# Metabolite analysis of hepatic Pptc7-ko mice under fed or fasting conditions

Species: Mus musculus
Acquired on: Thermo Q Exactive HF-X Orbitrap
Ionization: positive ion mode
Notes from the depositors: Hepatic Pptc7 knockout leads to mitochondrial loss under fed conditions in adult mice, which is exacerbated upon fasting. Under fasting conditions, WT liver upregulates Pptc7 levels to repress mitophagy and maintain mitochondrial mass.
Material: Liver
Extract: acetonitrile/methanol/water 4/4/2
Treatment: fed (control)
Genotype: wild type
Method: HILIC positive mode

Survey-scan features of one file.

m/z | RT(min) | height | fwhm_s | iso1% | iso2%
354.337 | 2.17 | 4.0e5 | 8 | - | -
776.512 | 2.17 | 3.1e5 | 24 | - | -
931.553 | 2.18 | 2.4e6 | 39 | - | -
79.990 | 2.18 | 1.4e6 | 4 | - | -
212.095 | 2.18 | 1.1e6 | 126 | - | -
90.092 | 2.18 | 5.8e5 | 90 | - | -
137.046 | 2.18 | 3.9e5 | 22 | - | -
98.060 | 2.18 | 3.4e5 | 18 | - | -
115.087 | 2.18 | 3.0e5 | 47 | - | -
191.154 | 2.18 | 2.8e5 | 17 | - | -
84.064 | 2.18 | 2.6e5 | 78 | - | -
293.191 | 2.19 | 5.6e5 | 10 | - | -
400.378 | 2.19 | 4.5e5 | 11 | - | -
121.040 | 2.21 | 5.4e5 | 18 | - | -
210.116 | 2.21 | 3.6e5 | 8 | - | -
139.050 | 2.23 | 1.5e6 | 19 | - | -
177.106 | 2.23 | 5.9e5 | 12 | - | -
74.097 | 2.27 | 9.6e5 | 17 | - | -
512.504 | 2.27 | 2.5e5 | 106 | - | -
138.128 | 2.29 | 1.3e6 | 102 | - | -
437.193 | 2.30 | 2.0e6 | 25 | 25 | -
687.442 | 2.30 | 5.0e5 | 18 | - | -
444.383 | 2.30 | 3.2e5 | 10 | 36 | -
727.465 | 2.30 | 2.8e5 | 21 | - | -
244.263 | 2.32 | 1.6e6 | 124 | - | -
272.295 | 2.32 | 4.0e5 | 107 | - | -
374.363 | 2.33 | 1.3e6 | 10 | 23 | -
107.967 | 2.33 | 1.2e6 | 12 | - | -
111.519 | 2.33 | 3.9e5 | 11 | - | -
522.597 | 2.33 | 3.0e5 | 8 | - | -
554.255 | 2.34 | 3.9e5 | 24 | - | -
130.159 | 2.35 | 1.3e6 | 90 | - | -
494.566 | 2.35 | 5.5e5 | 11 | - | -
332.316 | 2.35 | 5.0e5 | 18 | 25 | -
454.171 | 2.35 | 4.0e5 | 21 | - | -
399.308 | 2.35 | 2.5e5 | 18 | - | -
466.535 | 2.36 | 2.6e5 | 11 | - | -
268.388 | 2.37 | 4.2e5 | 18 | - | -
141.038 | 2.38 | 2.5e5 | 10 | - | -
245.267 | 2.38 | 2.5e5 | 72 | - | -
138.128 | 2.40 | 1.3e6 | 6 | - | -
99.056 | 2.40 | 1.1e6 | 24 | - | -
480.278 | 2.42 | 2.9e6 | 26 | - | -
161.092 | 2.42 | 2.3e6 | 14 | 7 | -
932.557 | 2.42 | 8.6e5 | 36 | - | -
81.045 | 2.42 | 7.8e5 | 20 | - | -
683.311 | 2.42 | 6.6e5 | 29 | 30 | -
723.485 | 2.42 | 4.5e5 | 19 | - | -
183.113 | 2.42 | 2.6e5 | 16 | - | -
79.990 | 2.43 | 1.5e6 | 10 | - | -
107.967 | 2.43 | 1.5e6 | 3 | - | -
130.123 | 2.44 | 9.8e5 | 21 | - | -
144.066 | 2.44 | 9.1e5 | 20 | - | -
267.032 | 2.44 | 4.0e5 | 6 | - | -
269.182 | 2.44 | 3.7e5 | 5 | - | -
275.390 | 2.44 | 3.3e5 | 8 | - | -
112.112 | 2.44 | 3.1e5 | 17 | - | -
232.061 | 2.46 | 3.0e6 | 14 | - | -
104.993 | 2.46 | 2.7e6 | 6 | - | -
498.288 | 2.46 | 1.4e6 | 25 | - | -
123.055 | 2.46 | 1.2e6 | 2 | - | -
248.035 | 2.46 | 8.9e5 | 14 | - | -
645.240 | 2.46 | 3.8e5 | 21 | 36 | -
576.237 | 2.46 | 3.6e5 | 22 | - | -
365.178 | 2.46 | 3.1e5 | 9 | - | -
443.272 | 2.46 | 3.0e5 | 7 | - | -
273.088 | 2.46 | 2.5e5 | 15 | - | -
266.088 | 2.47 | 5.1e5 | 27 | - | -
160.097 | 2.48 | 2.6e6 | 14 | 9 | -
270.109 | 2.48 | 1.8e6 | 24 | 12 | -
682.308 | 2.48 | 1.5e6 | 30 | - | -
146.019 | 2.48 | 1.4e6 | 7 | - | -
533.326 | 2.48 | 1.3e6 | 24 | 32 | -
304.285 | 2.48 | 1.1e6 | 17 | 20 | -
805.377 | 2.48 | 1.1e6 | 14 | 44 | 16
122.071 | 2.48 | 4.6e5 | 15 | - | -
114.066 | 2.49 | 2.7e6 | 9 | - | -
178.107 | 2.49 | 2.4e6 | 13 | 8 | 6
269.101 | 2.49 | 2.3e6 | 22 | - | -
138.128 | 2.49 | 1.4e6 | 7 | - | -
499.291 | 2.49 | 4.1e5 | 24 | - | -
483.346 | 2.49 | 3.9e5 | 12 | - | -
309.131 | 2.49 | 3.0e5 | 23 | - | -
107.967 | 2.50 | 1.9e6 | 6 | - | -
123.055 | 2.50 | 1.6e6 | 4 | - | -
130.159 | 2.50 | 1.2e6 | 5 | - | -
478.179 | 2.52 | 1.1e6 | 12 | - | -
222.152 | 2.52 | 8.0e5 | 21 | - | -
268.390 | 2.52 | 4.6e5 | 5 | - | -
152.948 | 2.52 | 2.5e5 | 21 | - | -
560.263 | 2.53 | 1.3e6 | 23 | 33 | -
341.222 | 2.53 | 3.7e5 | 8 | - | -
479.173 | 2.53 | 2.5e5 | 12 | - | -
272.258 | 2.56 | 1.6e6 | 26 | - | -
138.128 | 2.56 | 1.5e6 | 11 | - | -
481.281 | 2.56 | 8.5e5 | 25 | - | -
273.167 | 2.56 | 6.4e5 | 2 | - | -
275.388 | 2.56 | 5.6e5 | 2 | - | -
516.299 | 2.56 | 5.1e5 | 23 | 32 | -
242.248 | 2.56 | 3.2e5 | 9 | - | -
936.720 | 2.57 | 1.0e6 | 14 | 64 | -
539.284 | 2.57 | 6.1e5 | 25 | - | -
649.526 | 2.57 | 3.2e5 | 14 | - | -
274.568 | 2.59 | 6.1e5 | 13 | - | -
273.977 | 2.59 | 4.8e5 | 6 | - | -
137.046 | 2.60 | 9.4e5 | 4 | - | -
273.262 | 2.60 | 3.1e5 | 12 | - | -
538.281 | 2.61 | 2.0e6 | 25 | - | -
131.118 | 2.61 | 2.9e5 | 18 | - | -
79.990 | 2.62 | 1.3e6 | 17 | - | -
340.282 | 2.62 | 4.4e5 | 13 | - | -
74.061 | 2.62 | 2.6e5 | 33 | - | -
101.071 | 2.62 | 2.5e5 | 26 | - | -
320.306 | 2.63 | 8.4e5 | 13 | - | -
170.117 | 2.67 | 4.9e5 | 10 | - | -
293.191 | 2.67 | 2.5e5 | 15 | - | -
210.110 | 2.67 | 2.5e5 | 10 | - | -
104.993 | 2.69 | 3.1e6 | 26 | - | -
185.165 | 2.69 | 4.2e5 | 25 | - | -
268.181 | 2.72 | 1.0e6 | 8 | - | -
127.073 | 2.72 | 9.2e5 | 4 | - | -
286.310 | 2.72 | 6.2e5 | 38 | 22 | -
798.508 | 2.72 | 5.9e5 | 26 | - | -
585.375 | 2.72 | 2.5e5 | 23 | - | -
74.097 | 2.74 | 8.3e5 | 27 | - | -
111.056 | 2.74 | 5.7e5 | 41 | - | -
148.982 | 2.74 | 3.7e5 | 21 | - | -
358.368 | 2.75 | 1.2e6 | 9 | 21 | -
354.337 | 2.75 | 3.9e5 | 13 | - | -
307.093 | 2.75 | 3.3e5 | 18 | - | -
205.155 | 2.76 | 1.1e6 | 19 | - | -
362.326 | 2.76 | 9.6e5 | 29 | - | -
708.512 | 2.76 | 4.2e5 | 28 | - | -
694.496 | 2.76 | 3.4e5 | 20 | - | -
372.347 | 2.77 | 9.6e5 | 28 | 25 | -
109.076 | 2.79 | 3.7e5 | 23 | - | -
260.222 | 2.79 | 3.4e5 | 11 | - | -
163.123 | 2.81 | 3.0e6 | 34 | 12 | -
138.128 | 2.81 | 1.3e6 | 18 | - | -
825.569 | 2.81 | 2.5e5 | 25 | - | -
123.055 | 2.82 | 2.2e6 | 29 | - | -
272.185 | 2.82 | 3.4e5 | 100 | - | -
128.107 | 2.83 | 8.4e5 | 27 | - | -
400.379 | 2.83 | 3.7e5 | 11 | - | -
189.073 | 2.85 | 2.5e6 | 17 | - | -
141.102 | 2.86 | 2.6e5 | 23 | - | -
123.941 | 2.90 | 1.6e6 | 40 | - | -
79.990 | 2.90 | 1.3e6 | 3 | - | -
217.137 | 2.92 | 9.0e5 | 38 | - | -
789.520 | 2.92 | 4.4e5 | 19 | - | -
127.073 | 2.93 | 1.8e6 | 12 | - | -
291.272 | 2.95 | 1.3e6 | 50 | - | -
127.073 | 2.96 | 1.6e6 | 6 | - | -
514.283 | 2.96 | 1.4e6 | 27 | 29 | -
531.310 | 2.96 | 9.2e5 | 27 | 36 | -
558.247 | 2.96 | 6.4e5 | 27 | 37 | -
485.504 | 2.96 | 3.5e5 | 10 | 42 | -
536.265 | 2.97 | 1.5e6 | 27 | 27 | -
496.273 | 2.97 | 9.3e5 | 29 | - | -
218.175 | 2.98 | 2.8e5 | 17 | - | -
104.993 | 2.99 | 2.8e6 | 9 | - | -
79.990 | 2.99 | 1.3e6 | 9 | - | -
406.202 | 2.99 | 5.4e5 | 9 | - | -
497.276 | 3.00 | 3.0e5 | 9 | - | -
374.363 | 3.01 | 1.3e6 | 12 | 25 | -
300.290 | 3.01 | 6.0e5 | 17 | - | -
302.645 | 3.01 | 2.8e5 | 3 | - | -
301.962 | 3.01 | 2.7e5 | 5 | - | -
123.055 | 3.04 | 1.8e6 | 6 | - | -
112.087 | 3.05 | 7.6e5 | 22 | - | -
146.019 | 3.07 | 1.6e6 | 39 | - | -
123.941 | 3.07 | 1.3e6 | 3 | - | -
173.067 | 3.08 | 1.9e6 | 20 | - | -
256.300 | 3.08 | 6.7e5 | 59 | - | -
112.051 | 3.08 | 5.9e5 | 28 | - | -
316.182 | 3.08 | 4.2e5 | 10 | - | -
214.253 | 3.08 | 4.0e5 | 23 | - | -
130.061 | 3.08 | 3.6e5 | 22 | - | -
258.109 | 3.09 | 3.0e5 | 18 | - | -
242.284 | 3.10 | 1.7e6 | 9 | 16 | -
627.535 | 3.10 | 2.4e5 | 62 | - | -
176.035 | 3.11 | 3.0e5 | 12 | - | -
104.993 | 3.12 | 3.0e6 | 5 | - | -
874.564 | 3.12 | 5.3e5 | 11 | 72 | -
232.119 | 3.12 | 3.8e5 | 22 | - | -
113.035 | 3.12 | 2.8e5 | 15 | - | -
79.990 | 3.13 | 1.4e6 | 11 | - | -
234.207 | 3.13 | 3.9e5 | 18 | - | -
254.248 | 3.13 | 2.8e5 | 13 | - | -
274.035 | 3.13 | 2.6e5 | 8 | - | -
104.993 | 3.15 | 3.2e6 | 7 | - | -
274.568 | 3.17 | 2.0e6 | 7 | 20 | -
273.976 | 3.17 | 1.9e6 | 5 | 20 | -
649.526 | 3.17 | 4.7e5 | 12 | - | -
271.972 | 3.17 | 3.5e5 | 8 | - | -
936.720 | 3.18 | 1.6e6 | 13 | 79 | 23
192.160 | 3.18 | 1.2e6 | 22 | 13 | -
256.263 | 3.18 | 7.7e5 | 19 | 24 | -
200.054 | 3.18 | 6.3e5 | 25 | - | -
293.896 | 3.18 | 5.1e5 | 19 | - | -
214.217 | 3.18 | 4.8e5 | 13 | - | -
296.257 | 3.18 | 3.9e5 | 11 | - | -
104.071 | 3.18 | 3.1e5 | 20 | - | -
273.165 | 3.19 | 8.6e5 | 10 | - | -
275.390 | 3.19 | 8.5e5 | 7 | - | -
138.043 | 3.19 | 5.8e5 | 23 | - | -
242.248 | 3.19 | 5.0e5 | 12 | - | -
241.191 | 3.20 | 2.4e6 | 21 | 14 | -
239.248 | 3.20 | 1.1e6 | 6 | 16 | -
154.053 | 3.20 | 6.3e5 | 14 | - | -
270.242 | 3.20 | 5.3e5 | 46 | - | -
198.221 | 3.20 | 2.6e5 | 12 | - | -
74.097 | 3.21 | 9.3e5 | 17 | - | -
175.002 | 3.21 | 8.2e5 | 26 | - | -
113.071 | 3.21 | 6.5e5 | 13 | - | -
332.315 | 3.21 | 6.2e5 | 13 | - | -
178.072 | 3.22 | 5.9e5 | 24 | - | -
250.104 | 3.22 | 2.5e5 | 9 | - | -
273.986 | 3.23 | 6.1e5 | 9 | - | -
356.279 | 3.23 | 4.4e5 | 11 | - | -
799.491 | 3.24 | 4.1e5 | 21 | - | -
136.048 | 3.29 | 2.3e6 | 8 | - | -
213.232 | 3.29 | 9.9e5 | 8 | 17 | -
273.977 | 3.29 | 5.4e5 | 4 | - | -
114.092 | 3.29 | 5.2e5 | 20 | - | -
275.388 | 3.29 | 3.4e5 | 3 | - | -
260.258 | 3.31 | 1.4e6 | 12 | - | -
305.303 | 3.31 | 6.8e5 | 19 | - | -
126.078 | 3.31 | 4.7e5 | 12 | - | -
340.282 | 3.32 | 8.9e5 | 14 | 22 | -
252.033 | 3.33 | 1.3e6 | 19 | 6 | 10
228.232 | 3.33 | 6.9e5 | 32 | - | -
171.149 | 3.33 | 5.0e5 | 25 | - | -
854.567 | 3.33 | 3.2e5 | 123 | - | -
232.048 | 3.33 | 3.0e5 | 20 | - | -
390.358 | 3.33 | 2.8e5 | 18 | - | -
115.070 | 3.34 | 1.7e6 | 9 | - | -
360.362 | 3.34 | 2.6e5 | 10 | - | -
230.052 | 3.35 | 2.9e6 | 20 | - | -
246.493 | 3.35 | 5.5e5 | 3 | - | -
318.667 | 3.35 | 2.5e5 | 8 | - | -
136.048 | 3.36 | 2.8e6 | 4 | - | -
107.967 | 3.36 | 2.4e6 | 17 | - | -
79.990 | 3.36 | 1.3e6 | 16 | - | -
232.191 | 3.36 | 2.7e5 | 9 | - | -
104.107 | 3.37 | 8.3e5 | 51 | - | -
170.048 | 3.37 | 3.5e5 | 21 | - | -
192.944 | 3.38 | 5.6e5 | 119 | - | -
231.055 | 3.38 | 2.4e5 | 19 | - | -
150.095 | 3.39 | 4.6e5 | 23 | - | -
130.086 | 3.40 | 1.3e6 | 13 | - | -
245.299 | 3.41 | 3.9e5 | 8 | - | -
132.987 | 3.41 | 3.0e5 | 33 | - | -
268.007 | 3.41 | 2.9e5 | 17 | - | -
245.990 | 3.42 | 5.2e5 | 4 | - | -
333.334 | 3.42 | 4.8e5 | 12 | - | -
908.689 | 3.43 | 7.7e5 | 9 | 62 | 23
362.326 | 3.44 | 1.6e6 | 18 | - | -
202.217 | 3.44 | 1.1e6 | 32 | - | -
373.351 | 3.44 | 4.5e5 | 24 | - | -
602.463 | 3.44 | 2.6e5 | 6 | - | -
244.227 | 3.45 | 1.2e6 | 15 | 15 | -
114.092 | 3.45 | 6.5e5 | 10 | - | -
177.075 | 3.47 | 2.8e5 | 24 | - | -
363.330 | 3.49 | 3.6e5 | 18 | - | -
245.992 | 3.51 | 2.5e5 | 4 | - | -
170.030 | 3.52 | 4.6e5 | 10 | - | -
556.530 | 3.52 | 3.9e5 | 7 | 33 | -
372.347 | 3.53 | 2.2e6 | 19 | - | -
316.285 | 3.53 | 6.9e5 | 24 | - | -
292.275 | 3.53 | 3.5e5 | 12 | - | -
373.341 | 3.53 | 2.9e5 | 7 | - | -
115.064 | 3.54 | 7.6e5 | 19 | - | -
136.048 | 3.56 | 3.3e6 | 17 | - | -
232.227 | 3.56 | 1.1e6 | 14 | 18 | -
550.447 | 3.56 | 3.1e5 | 8 | 41 | -
227.125 | 3.57 | 1.4e6 | 12 | - | -
377.145 | 3.57 | 1.1e6 | 21 | - | -
152.022 | 3.57 | 5.2e5 | 24 | - | -
166.097 | 3.57 | 4.1e5 | 90 | - | -
489.319 | 3.57 | 3.6e5 | 23 | 29 | -
399.128 | 3.57 | 3.5e5 | 22 | - | -
129.066 | 3.57 | 3.3e5 | 66 | - | -
332.279 | 3.57 | 2.6e5 | 28 | - | -
155.093 | 3.57 | 2.6e5 | 15 | - | -
528.271 | 3.58 | 1.6e6 | 14 | 33 | 7
721.507 | 3.58 | 6.9e5 | 24 | 47 | -
142.086 | 3.59 | 3.3e5 | 23 | - | -
186.965 | 3.62 | 3.6e5 | 17 | - | -
166.072 | 3.63 | 1.4e6 | 24 | - | -
318.279 | 3.64 | 2.9e5 | 12 | - | -
248.150 | 3.67 | 9.7e5 | 10 | - | -
334.295 | 3.67 | 5.5e5 | 28 | - | -
131.163 | 3.68 | 1.1e6 | 43 | - | -
316.175 | 3.68 | 7.0e5 | 18 | - | -
152.071 | 3.68 | 3.7e5 | 22 | - | -
117.102 | 3.68 | 2.5e5 | 19 | - | -
81.045 | 3.71 | 9.7e5 | 3 | - | -
98.072 | 3.71 | 7.1e5 | 3 | - | -
146.100 | 3.74 | 1.8e6 | 26 | - | -
259.282 | 3.74 | 5.1e5 | 15 | - | -
880.657 | 3.74 | 4.4e5 | 15 | - | -
270.315 | 3.74 | 3.1e5 | 26 | - | -
74.097 | 3.76 | 8.1e5 | 25 | - | -
123.941 | 3.77 | 1.6e6 | 41 | - | -
104.107 | 3.77 | 8.3e5 | 20 | - | -
881.661 | 3.77 | 2.7e5 | 8 | - | -
104.993 | 3.78 | 3.1e6 | 27 | - | -
258.279 | 3.78 | 2.8e6 | 19 | - | -
480.278 | 3.78 | 1.9e6 | 78 | - | -
538.281 | 3.78 | 1.5e6 | 91 | - | -
216.196 | 3.78 | 7.6e5 | 14 | - | -
200.201 | 3.78 | 4.4e5 | 14 | - | -
792.603 | 3.78 | 3.9e5 | 15 | - | -
282.279 | 3.78 | 3.8e5 | 22 | - | -
112.087 | 3.79 | 1.4e6 | 47 | - | -
86.097 | 3.79 | 9.8e5 | 81 | - | -
218.421 | 3.80 | 6.4e5 | 7 | - | -
218.006 | 3.80 | 2.5e5 | 3 | - | -
104.993 | 3.83 | 3.1e6 | 2 | 3 | -
79.990 | 3.83 | 1.7e6 | 10 | - | -
148.993 | 3.83 | 1.6e6 | 233 | - | -
146.019 | 3.83 | 1.6e6 | 39 | - | -
94.066 | 3.83 | 4.6e5 | 7 | - | -
208.918 | 3.84 | 4.7e5 | 133 | - | -
271.092 | 3.85 | 9.3e5 | 19 | 17 | -
218.000 | 3.85 | 3.1e5 | 3 | - | -
242.284 | 3.86 | 6.0e5 | 15 | 21 | -
293.074 | 3.88 | 3.0e5 | 11 | - | -
263.241 | 3.88 | 1.5e6 | 15 | 10 | -
539.284 | 3.88 | 4.8e5 | 72 | - | -
627.326 | 3.88 | 3.2e5 | 12 | - | -
74.097 | 3.89 | 8.3e5 | 11 | - | -
118.065 | 3.89 | 7.4e5 | 13 | - | -
195.092 | 3.89 | 6.2e5 | 14 | - | -
119.060 | 3.91 | 1.1e6 | 14 | - | -
104.993 | 3.92 | 3.1e6 | 5 | - | -
212.876 | 3.92 | 4.2e5 | 8 | - | -
211.365 | 3.92 | 4.1e5 | 8 | - | -
481.281 | 3.93 | 6.2e5 | 71 | - | -
226.097 | 3.93 | 5.0e5 | 13 | - | -
211.110 | 3.93 | 3.9e5 | 13 | - | -
77.039 | 3.93 | 2.8e5 | 9 | - | -
213.116 | 3.94 | 3.3e6 | 13 | 14 | -
139.915 | 3.94 | 1.7e6 | 362 | - | -
402.358 | 3.94 | 1.2e6 | 10 | 24 | -
212.319 | 3.94 | 8.8e5 | 9 | - | -
211.916 | 3.94 | 6.8e5 | 8 | - | -
626.322 | 3.94 | 6.7e5 | 13 | - | -
94.066 | 3.94 | 5.3e5 | 10 | - | -
913.529 | 3.94 | 3.3e5 | 88 | - | -
114.092 | 3.95 | 1.2e6 | 32 | - | -
588.374 | 3.95 | 4.4e5 | 13 | 26 | -
183.186 | 3.95 | 3.6e5 | 15 | - | -
446.399 | 3.95 | 3.5e5 | 16 | - | -
107.967 | 3.97 | 2.4e6 | 69 | - | -
218.175 | 3.97 | 2.7e5 | 14 | - | -
123.941 | 3.98 | 1.9e6 | 57 | - | -
79.990 | 3.99 | 1.6e6 | 35 | - | -
587.370 | 3.99 | 8.9e5 | 13 | - | -
171.186 | 3.99 | 7.3e5 | 9 | - | -
177.106 | 3.99 | 6.0e5 | 23 | - | -
289.257 | 4.00 | 9.2e5 | 26 | - | -
560.263 | 4.01 | 6.8e5 | 82 | - | -
277.922 | 4.01 | 3.7e5 | 74 | - | -
214.253 | 4.04 | 3.2e6 | 13 | - | -
98.072 | 4.05 | 5.7e5 | 3 | - | -
153.041 | 4.05 | 4.6e5 | 24 | - | -
114.092 | 4.07 | 1.1e6 | 27 | - | -
215.256 | 4.08 | 4.9e5 | 13 | - | -
374.326 | 4.08 | 3.4e5 | 10 | - | -
332.279 | 4.09 | 4.5e5 | 16 | - | -
232.173 | 4.09 | 3.8e5 | 10 | - | -
272.185 | 4.11 | 1.8e6 | 13 | - | -
204.196 | 4.11 | 3.6e5 | 14 | - | -
150.076 | 4.11 | 3.5e5 | 17 | - | -
153.139 | 4.11 | 2.5e5 | 20 | - | -
126.066 | 4.12 | 5.6e5 | 20 | - | -
273.189 | 4.14 | 2.7e5 | 11 | - | -
361.234 | 4.15 | 1.0e6 | 9 | - | -
234.189 | 4.18 | 2.4e6 | 10 | 13 | 5
166.098 | 4.20 | 3.8e5 | 30 | - | -
432.383 | 4.20 | 3.2e5 | 14 | 29 | -
216.142 | 4.21 | 7.1e5 | 11 | 14 | -
687.442 | 4.21 | 4.1e5 | 40 | - | -
709.515 | 4.21 | 3.2e5 | 28 | - | -
175.189 | 4.23 | 1.2e6 | 13 | - | -
329.280 | 4.24 | 1.6e6 | 15 | 21 | -
186.185 | 4.24 | 1.3e6 | 11 | 11 | -
228.269 | 4.24 | 4.5e5 | 11 | - | -
200.201 | 4.26 | 1.3e6 | 12 | 14 | -
263.110 | 4.26 | 3.5e5 | 22 | - | -
328.321 | 4.27 | 4.8e5 | 12 | 26 | -
892.694 | 4.27 | 2.9e5 | 20 | 63 | -
181.986 | 4.27 | 2.8e5 | 21 | - | -
123.055 | 4.28 | 2.1e6 | 164 | - | -
186.222 | 4.28 | 5.0e5 | 16 | 19 | -
216.232 | 4.28 | 3.1e5 | 16 | - | -
248.168 | 4.30 | 1.2e6 | 11 | 13 | -
460.269 | 4.30 | 3.0e5 | 27 | - | -
